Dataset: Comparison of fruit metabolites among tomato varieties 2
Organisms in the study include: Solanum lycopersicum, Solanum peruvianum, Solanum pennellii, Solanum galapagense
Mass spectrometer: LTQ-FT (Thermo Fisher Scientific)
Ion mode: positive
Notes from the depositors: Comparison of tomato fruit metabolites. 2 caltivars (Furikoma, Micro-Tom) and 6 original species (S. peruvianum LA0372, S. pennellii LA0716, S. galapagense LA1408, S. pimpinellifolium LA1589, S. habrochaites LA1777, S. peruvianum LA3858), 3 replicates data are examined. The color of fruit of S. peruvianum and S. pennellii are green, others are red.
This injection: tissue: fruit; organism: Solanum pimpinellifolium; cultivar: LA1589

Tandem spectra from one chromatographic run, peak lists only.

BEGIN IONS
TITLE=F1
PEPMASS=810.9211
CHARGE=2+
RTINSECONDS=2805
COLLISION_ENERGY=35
308.2181 3
665.9529 15
680.0756 53
681.0511 5
722.3054 10
723.0339 6
728.4378 3
736.5515 100
737.4075 12
788.1390 20
793.1109 9
793.8466 3
994.4103 4
1065.4541 6
1164.5231 16
1165.5190 9
1221.4800 5
1222.5758 5
END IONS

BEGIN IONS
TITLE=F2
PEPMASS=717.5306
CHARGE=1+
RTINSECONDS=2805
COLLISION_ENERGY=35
575.8646 31
576.5051 100
END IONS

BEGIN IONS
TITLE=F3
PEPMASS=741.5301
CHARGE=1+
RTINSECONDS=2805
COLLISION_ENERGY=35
599.6174 29
600.4799 100
END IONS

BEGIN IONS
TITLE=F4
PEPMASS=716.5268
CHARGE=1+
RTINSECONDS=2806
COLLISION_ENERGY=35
575.4452 100
END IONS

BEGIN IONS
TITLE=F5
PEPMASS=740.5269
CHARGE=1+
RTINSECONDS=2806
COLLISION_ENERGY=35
599.4225 100
END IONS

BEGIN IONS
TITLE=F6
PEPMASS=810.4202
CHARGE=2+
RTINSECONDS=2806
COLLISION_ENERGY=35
666.0236 21
680.0496 78
680.9243 12
722.4337 15
723.1885 8
727.9224 9
736.3712 100
737.0837 70
788.1215 30
788.8926 6
793.0257 14
793.9477 7
994.3134 7
1065.4514 12
1164.5353 23
1165.5375 16
1221.4941 11
1222.5179 8
END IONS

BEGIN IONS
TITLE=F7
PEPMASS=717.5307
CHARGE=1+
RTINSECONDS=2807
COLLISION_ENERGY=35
576.3751 100
END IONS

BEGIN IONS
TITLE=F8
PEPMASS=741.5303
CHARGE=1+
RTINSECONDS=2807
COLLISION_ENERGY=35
599.5760 16
600.4072 100
END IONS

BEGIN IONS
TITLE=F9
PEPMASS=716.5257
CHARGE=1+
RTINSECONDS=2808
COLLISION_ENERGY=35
575.4304 100
END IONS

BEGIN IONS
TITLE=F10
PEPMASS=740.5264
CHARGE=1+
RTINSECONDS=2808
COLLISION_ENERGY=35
599.3640 100
END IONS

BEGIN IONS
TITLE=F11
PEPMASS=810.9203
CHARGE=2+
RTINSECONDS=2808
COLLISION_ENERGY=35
666.0704 21
679.7759 55
680.4807 47
722.3013 11
722.9612 13
727.5234 6
736.2613 100
736.9799 79
788.0650 29
788.9411 6
793.7274 7
994.4478 7
1065.4875 14
1066.5751 7
1164.4802 27
1165.5076 15
1221.5001 12
1222.5391 10
END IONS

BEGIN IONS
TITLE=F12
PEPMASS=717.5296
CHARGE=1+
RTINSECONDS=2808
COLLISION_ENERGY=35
575.9439 34
576.5502 100
END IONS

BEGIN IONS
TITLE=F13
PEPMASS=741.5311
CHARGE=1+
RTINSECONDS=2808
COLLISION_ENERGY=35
599.8729 42
600.4815 100
END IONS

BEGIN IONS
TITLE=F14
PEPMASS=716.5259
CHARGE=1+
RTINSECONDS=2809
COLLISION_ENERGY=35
575.4195 100
END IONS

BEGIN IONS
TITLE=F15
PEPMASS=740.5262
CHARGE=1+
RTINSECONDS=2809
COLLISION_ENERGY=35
599.3932 100
END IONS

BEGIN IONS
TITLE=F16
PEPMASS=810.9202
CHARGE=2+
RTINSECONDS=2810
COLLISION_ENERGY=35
666.1190 14
680.0526 47
680.9265 7
722.6066 13
727.5224 4
736.5769 100
737.4083 10
788.0148 19
788.9366 3
793.2531 8
793.9670 4
994.3945 4
1065.3860 7
1066.4817 4
1164.4937 20
1165.4985 8
1221.4946 8
1222.5894 5
END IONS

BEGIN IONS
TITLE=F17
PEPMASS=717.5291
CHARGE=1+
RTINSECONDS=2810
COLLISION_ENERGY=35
576.3775 100
END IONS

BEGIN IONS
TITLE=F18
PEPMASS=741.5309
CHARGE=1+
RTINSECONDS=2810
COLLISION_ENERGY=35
599.7574 24
600.4397 100
END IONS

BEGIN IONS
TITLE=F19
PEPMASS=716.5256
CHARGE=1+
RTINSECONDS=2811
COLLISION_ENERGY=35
575.5384 100
END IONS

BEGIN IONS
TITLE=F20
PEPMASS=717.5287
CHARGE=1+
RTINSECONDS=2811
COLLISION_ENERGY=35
576.3494 100
END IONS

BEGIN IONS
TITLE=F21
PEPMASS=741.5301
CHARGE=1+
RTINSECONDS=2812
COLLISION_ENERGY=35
599.6633 19
600.4833 100
END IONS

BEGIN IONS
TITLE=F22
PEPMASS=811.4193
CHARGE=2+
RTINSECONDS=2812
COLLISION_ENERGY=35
666.3943 13
680.3939 47
723.0695 13
727.9136 3
728.6104 3
736.9852 100
737.9995 4
788.5099 19
793.6656 7
802.1909 4
995.4822 3
1065.4719 3
1066.4241 7
1164.5999 7
1165.5542 12
1166.4573 7
1221.5840 3
1222.6375 6
END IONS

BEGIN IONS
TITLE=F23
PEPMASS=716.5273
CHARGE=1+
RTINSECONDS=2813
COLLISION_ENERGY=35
575.5228 100
END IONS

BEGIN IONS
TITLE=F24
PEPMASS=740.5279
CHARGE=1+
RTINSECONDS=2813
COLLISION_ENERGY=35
599.3732 100
END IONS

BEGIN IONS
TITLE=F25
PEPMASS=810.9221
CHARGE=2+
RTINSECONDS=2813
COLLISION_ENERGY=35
665.8188 10
666.5202 6
680.0351 50
681.0089 5
722.6321 12
727.6171 5
736.5240 100
737.3802 9
787.7911 12
788.5554 12
793.1723 8
994.3233 4
1065.4392 7
1066.4713 4
1164.4729 17
1165.5074 11
1221.4900 7
1222.5875 5
END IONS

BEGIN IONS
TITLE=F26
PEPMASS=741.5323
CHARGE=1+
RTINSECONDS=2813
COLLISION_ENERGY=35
599.6365 23
600.4568 100
END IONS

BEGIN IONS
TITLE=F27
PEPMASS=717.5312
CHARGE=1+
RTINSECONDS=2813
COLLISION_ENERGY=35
576.3462 100
END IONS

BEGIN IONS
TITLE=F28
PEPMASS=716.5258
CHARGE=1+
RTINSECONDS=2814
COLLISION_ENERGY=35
575.4803 100
END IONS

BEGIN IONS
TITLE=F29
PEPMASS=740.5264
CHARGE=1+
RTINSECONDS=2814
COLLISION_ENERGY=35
599.4171 100
END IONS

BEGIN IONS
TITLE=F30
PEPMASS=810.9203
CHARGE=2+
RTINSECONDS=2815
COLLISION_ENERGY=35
666.0372 23
671.4315 7
679.8724 48
680.4957 35
722.6464 22
728.0290 8
736.3894 100
737.0072 79
788.0694 34
792.7164 6
793.5203 13
994.4583 8
1065.4502 13
1066.4070 5
1164.4974 31
1165.5436 18
1221.4629 14
1222.5400 8
END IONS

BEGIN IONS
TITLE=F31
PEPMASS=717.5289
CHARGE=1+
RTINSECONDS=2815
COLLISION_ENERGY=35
575.5093 13
576.4440 100
END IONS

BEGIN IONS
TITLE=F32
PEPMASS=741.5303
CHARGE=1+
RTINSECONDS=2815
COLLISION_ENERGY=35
599.4151 21
600.4391 100
END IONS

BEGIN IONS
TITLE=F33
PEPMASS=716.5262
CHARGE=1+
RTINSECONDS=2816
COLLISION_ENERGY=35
575.3947 100
END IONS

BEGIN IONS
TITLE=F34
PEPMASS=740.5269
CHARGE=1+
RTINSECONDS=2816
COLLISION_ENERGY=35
599.4122 100
END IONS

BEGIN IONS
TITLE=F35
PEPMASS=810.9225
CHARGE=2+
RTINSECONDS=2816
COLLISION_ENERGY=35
665.9789 29
679.8329 59
680.5115 40
722.5773 25
728.2008 7
736.2772 100
736.9518 89
788.0683 28
788.9544 6
792.8386 6
793.5196 12
994.4783 9
1065.4202 17
1066.4308 6
1164.5117 35
1165.5309 16
1221.5682 15
1222.6407 10
END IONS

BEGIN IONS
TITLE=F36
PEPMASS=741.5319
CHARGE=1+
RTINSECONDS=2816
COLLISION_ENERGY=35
599.6377 27
600.4691 100
END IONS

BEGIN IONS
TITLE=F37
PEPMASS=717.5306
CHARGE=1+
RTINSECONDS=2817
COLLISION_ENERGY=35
576.3751 100
END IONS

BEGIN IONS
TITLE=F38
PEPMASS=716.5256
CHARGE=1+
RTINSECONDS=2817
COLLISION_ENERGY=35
575.4180 100
END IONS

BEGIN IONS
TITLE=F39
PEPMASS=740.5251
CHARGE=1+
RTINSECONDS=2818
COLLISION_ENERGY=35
599.4307 100
END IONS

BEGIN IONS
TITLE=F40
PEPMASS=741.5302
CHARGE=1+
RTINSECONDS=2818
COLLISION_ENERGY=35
599.4802 30
600.4396 100
END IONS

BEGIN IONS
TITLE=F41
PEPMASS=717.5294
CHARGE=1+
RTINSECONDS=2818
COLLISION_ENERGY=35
575.7007 18
576.5601 100
END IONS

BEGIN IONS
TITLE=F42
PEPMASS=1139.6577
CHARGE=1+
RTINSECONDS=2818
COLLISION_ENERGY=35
1010.5720 4
1053.6279 2
1081.5800 100
1082.5630 3
1111.6957 3
1121.5765 39
END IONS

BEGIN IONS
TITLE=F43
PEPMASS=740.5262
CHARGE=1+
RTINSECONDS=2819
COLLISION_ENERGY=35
599.3852 100
END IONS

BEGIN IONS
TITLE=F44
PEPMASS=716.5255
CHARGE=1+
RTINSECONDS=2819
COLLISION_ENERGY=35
575.4169 100
END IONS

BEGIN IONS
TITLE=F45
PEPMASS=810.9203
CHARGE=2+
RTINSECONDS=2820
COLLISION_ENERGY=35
666.0491 12
679.8474 28
680.4738 30
722.5985 16
727.7708 4
736.5495 100
737.3907 12
788.1368 20
788.9277 4
793.0042 6
793.7382 5
994.3845 5
1065.4282 11
1066.5310 4
1164.4768 21
1165.4895 13
1221.4883 6
1222.4426 4
END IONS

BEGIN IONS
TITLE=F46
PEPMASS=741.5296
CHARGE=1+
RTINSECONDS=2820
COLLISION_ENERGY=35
599.4218 20
600.4441 100
END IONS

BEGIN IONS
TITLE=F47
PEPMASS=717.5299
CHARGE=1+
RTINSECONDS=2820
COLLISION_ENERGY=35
575.8727 32
576.5630 100
END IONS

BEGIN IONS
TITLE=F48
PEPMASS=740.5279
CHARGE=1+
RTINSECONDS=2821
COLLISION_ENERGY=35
599.4040 100
END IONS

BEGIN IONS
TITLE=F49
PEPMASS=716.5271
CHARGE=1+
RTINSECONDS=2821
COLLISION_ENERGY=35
575.3967 100
END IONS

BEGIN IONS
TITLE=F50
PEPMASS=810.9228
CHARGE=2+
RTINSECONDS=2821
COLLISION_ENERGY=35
665.8108 12
666.4354 13
680.0615 91
680.8937 8
722.5809 23
727.8107 10
736.2668 100
736.9915 91
787.9432 21
788.7016 13
793.2643 11
994.3766 6
1065.4352 12
1066.4292 5
1164.5005 28
1165.4683 15
1221.5227 10
1222.5231 6
END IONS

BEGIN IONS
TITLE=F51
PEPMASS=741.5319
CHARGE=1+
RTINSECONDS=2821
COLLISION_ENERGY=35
600.3547 100
END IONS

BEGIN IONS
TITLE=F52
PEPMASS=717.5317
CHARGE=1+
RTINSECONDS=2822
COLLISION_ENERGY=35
575.6095 22
576.4750 100
END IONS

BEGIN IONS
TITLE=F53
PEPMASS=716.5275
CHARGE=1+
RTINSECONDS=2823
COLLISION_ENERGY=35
575.4318 100
END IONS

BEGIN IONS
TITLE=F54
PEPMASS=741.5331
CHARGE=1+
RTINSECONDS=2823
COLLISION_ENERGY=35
599.6187 22
600.4796 100
END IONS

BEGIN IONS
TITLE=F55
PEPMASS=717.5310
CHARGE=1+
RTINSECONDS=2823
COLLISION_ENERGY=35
576.3776 100
END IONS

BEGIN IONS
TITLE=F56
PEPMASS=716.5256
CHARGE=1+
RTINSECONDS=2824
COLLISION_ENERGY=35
575.4631 100
END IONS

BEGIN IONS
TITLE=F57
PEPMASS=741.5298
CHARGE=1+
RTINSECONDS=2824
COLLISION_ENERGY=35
599.6221 16
600.4211 100
END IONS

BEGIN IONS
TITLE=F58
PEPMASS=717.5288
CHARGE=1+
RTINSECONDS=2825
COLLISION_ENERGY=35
576.3352 100
END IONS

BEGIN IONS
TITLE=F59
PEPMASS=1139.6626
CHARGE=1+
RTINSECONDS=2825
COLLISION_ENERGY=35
1010.5740 4
1053.5643 3
1081.5444 100
1082.5802 3
1111.6116 3
1121.5936 39
END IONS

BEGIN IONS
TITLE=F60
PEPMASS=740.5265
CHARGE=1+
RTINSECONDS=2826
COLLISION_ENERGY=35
599.4224 100
END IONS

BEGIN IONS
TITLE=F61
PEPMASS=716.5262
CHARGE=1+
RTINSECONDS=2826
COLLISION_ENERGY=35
575.4214 100
END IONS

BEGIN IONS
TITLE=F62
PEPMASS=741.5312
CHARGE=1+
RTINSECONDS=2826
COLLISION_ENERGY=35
599.6768 24
600.4800 100
END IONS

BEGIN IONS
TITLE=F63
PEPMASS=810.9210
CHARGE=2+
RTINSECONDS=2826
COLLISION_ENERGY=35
665.8083 10
666.4713 4
680.0432 44
680.9689 7
722.5750 11
727.5715 4
736.5558 100
737.4987 12
787.7973 11
788.4778 11
793.1366 9
994.3585 4
1065.4399 8
1066.4421 4
1164.5347 21
1165.5430 8
1221.4482 7
1222.5669 4
END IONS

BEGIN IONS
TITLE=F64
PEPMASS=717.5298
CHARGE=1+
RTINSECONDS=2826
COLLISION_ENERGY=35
575.6222 16
576.4254 100
END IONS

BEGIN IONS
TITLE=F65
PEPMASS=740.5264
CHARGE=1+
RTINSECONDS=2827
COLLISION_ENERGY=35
599.3697 100
END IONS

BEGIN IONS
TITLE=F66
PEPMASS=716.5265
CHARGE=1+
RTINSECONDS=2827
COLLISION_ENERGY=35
575.4590 100
END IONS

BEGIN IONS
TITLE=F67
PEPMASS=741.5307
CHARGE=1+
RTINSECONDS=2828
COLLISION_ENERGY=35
599.6099 39
600.4561 100
END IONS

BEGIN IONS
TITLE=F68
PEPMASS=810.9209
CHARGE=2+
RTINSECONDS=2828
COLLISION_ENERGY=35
666.0019 14
679.8684 40
680.4838 21
722.6293 12
727.7485 5
736.5602 100
737.3893 14
788.0884 18
788.9370 4
792.7010 4
793.5062 10
994.3804 5
1065.4556 7
1066.5033 4
1164.5159 16
1165.5842 9
1221.5342 9
1222.4967 5
END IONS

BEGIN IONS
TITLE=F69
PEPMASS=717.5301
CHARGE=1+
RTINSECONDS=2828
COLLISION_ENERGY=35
575.5887 12
576.4643 100
END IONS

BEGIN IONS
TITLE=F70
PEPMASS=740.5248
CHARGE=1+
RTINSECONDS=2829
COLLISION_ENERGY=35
599.4291 100
END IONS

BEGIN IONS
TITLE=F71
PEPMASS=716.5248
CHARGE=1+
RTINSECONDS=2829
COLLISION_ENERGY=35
575.4207 100
END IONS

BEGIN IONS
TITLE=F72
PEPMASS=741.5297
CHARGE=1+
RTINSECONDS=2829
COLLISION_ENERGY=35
599.6197 23
600.5531 100
END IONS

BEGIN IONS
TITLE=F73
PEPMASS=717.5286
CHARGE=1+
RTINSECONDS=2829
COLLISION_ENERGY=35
575.6270 15
576.4156 100
END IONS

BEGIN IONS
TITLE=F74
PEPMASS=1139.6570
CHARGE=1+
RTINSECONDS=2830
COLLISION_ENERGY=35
1010.5212 4
1053.5486 3
1081.5859 100
1082.4978 3
1111.5718 3
1121.5815 38
END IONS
